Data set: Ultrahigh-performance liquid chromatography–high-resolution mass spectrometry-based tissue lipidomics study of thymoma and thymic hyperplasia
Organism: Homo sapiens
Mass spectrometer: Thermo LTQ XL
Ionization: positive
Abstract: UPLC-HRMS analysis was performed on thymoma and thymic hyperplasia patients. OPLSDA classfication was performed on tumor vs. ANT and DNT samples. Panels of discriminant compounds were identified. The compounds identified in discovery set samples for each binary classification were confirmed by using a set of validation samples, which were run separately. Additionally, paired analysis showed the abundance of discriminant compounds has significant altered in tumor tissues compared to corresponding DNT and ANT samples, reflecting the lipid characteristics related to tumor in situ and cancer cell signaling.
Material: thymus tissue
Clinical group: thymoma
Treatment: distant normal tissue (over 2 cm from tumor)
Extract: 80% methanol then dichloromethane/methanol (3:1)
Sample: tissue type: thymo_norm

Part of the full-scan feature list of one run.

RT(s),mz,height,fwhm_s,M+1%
952,429.415,1.1e4,6,-
952,176.107,5.8e3,36,-
952,209.154,4.7e3,95,-
952,726.659,4.3e3,27,-
952,678.676,4.3e3,15,-
952,924.768,4.2e3,7,-
953,918.811,4.4e4,39,-
953,864.764,3.5e4,23,62
953,457.435,2.5e4,84,-
953,104.070,1.6e4,48,-
953,944.827,1.2e4,32,62
953,896.737,1.2e4,25,-
953,894.800,8.8e3,13,-
953,429.390,7.2e3,21,-
953,847.676,7.1e3,8,-
953,401.373,6.8e3,17,-
953,919.756,6.8e3,16,-
953,791.705,6.2e3,8,-
953,1046.794,5.1e3,22,-
953,505.435,4.0e3,30,-
954,842.722,3.9e4,13,58
954,917.799,2.2e4,41,-
954,198.078,1.4e4,5,-
954,265.196,6.9e3,56,-
954,922.318,5.8e3,8,-
955,901.645,8.8e3,16,77
955,753.678,7.4e3,18,-
955,141.113,6.6e3,9,-
955,906.790,5.5e3,6,-
955,890.669,4.7e3,11,-
955,194.118,4.5e3,18,-
956,873.694,8.1e3,14,73
956,458.439,7.6e3,21,-
956,799.813,5.8e3,41,-
956,444.423,4.4e3,57,-
956,893.744,4.4e3,13,-
957,908.748,4.7e4,16,68
957,922.785,3.4e4,11,62
957,915.682,1.8e4,12,68
957,885.671,1.7e4,15,81
958,899.708,2.2e4,10,55
958,944.768,1.7e4,9,74
958,384.365,1.0e4,21,-
959,198.085,1.3e4,5,-
959,864.698,5.5e3,20,-
959,135.003,5.2e3,15,-
959,803.766,5.1e3,13,-
959,384.309,5.1e3,7,-
960,994.329,3.1e4,12,78
960,1128.314,1.6e4,11,81
960,338.330,1.1e4,9,-
960,130.086,1.0e4,65,-
960,384.371,9.9e3,52,-
960,911.708,8.3e3,23,-
960,844.749,4.8e3,4,-
960,887.682,4.1e3,12,-
960,301.126,4.1e3,35,-
960,146.117,4.0e3,11,-
961,869.741,2.9e4,15,-
961,830.721,6.0e3,18,-
961,393.291,5.1e3,29,-
962,802.764,9.1e3,8,-
962,429.367,8.1e3,70,-
962,998.326,6.5e3,12,-
962,889.665,6.4e3,14,-
962,141.113,5.9e3,54,-
962,111.055,4.5e3,11,-
962,256.176,4.0e3,16,-
963,158.081,6.4e3,61,-
963,124.039,6.2e3,8,-
964,198.082,1.4e4,11,-
964,778.690,1.4e4,23,-
964,384.325,1.1e4,23,-
964,384.319,7.9e3,12,-
964,384.376,7.6e3,17,-
964,384.313,5.8e3,22,-
964,892.776,5.7e3,7,-
964,935.807,4.0e3,10,-
965,771.645,6.5e3,6,61
965,384.383,6.4e3,11,-
965,172.153,4.7e3,80,-
966,752.675,1.1e4,22,-
966,199.958,1.1e4,20,-
966,804.706,8.6e3,21,62
966,787.619,6.4e3,11,-
966,1046.794,4.2e3,13,-
966,112.050,4.0e3,14,-
967,740.676,3.1e4,15,-
967,797.661,2.9e4,7,44
967,790.672,1.4e4,31,-
967,428.386,8.0e3,21,-
967,771.648,6.6e3,16,61
967,856.738,6.3e3,16,-
967,745.630,5.0e3,8,-
967,838.748,4.1e3,28,-
967,950.811,4.0e3,5,-
967,823.678,3.3e4,8,48
967,839.651,2.3e4,7,61
967,813.636,2.1e4,7,46
967,926.728,6.1e3,20,-
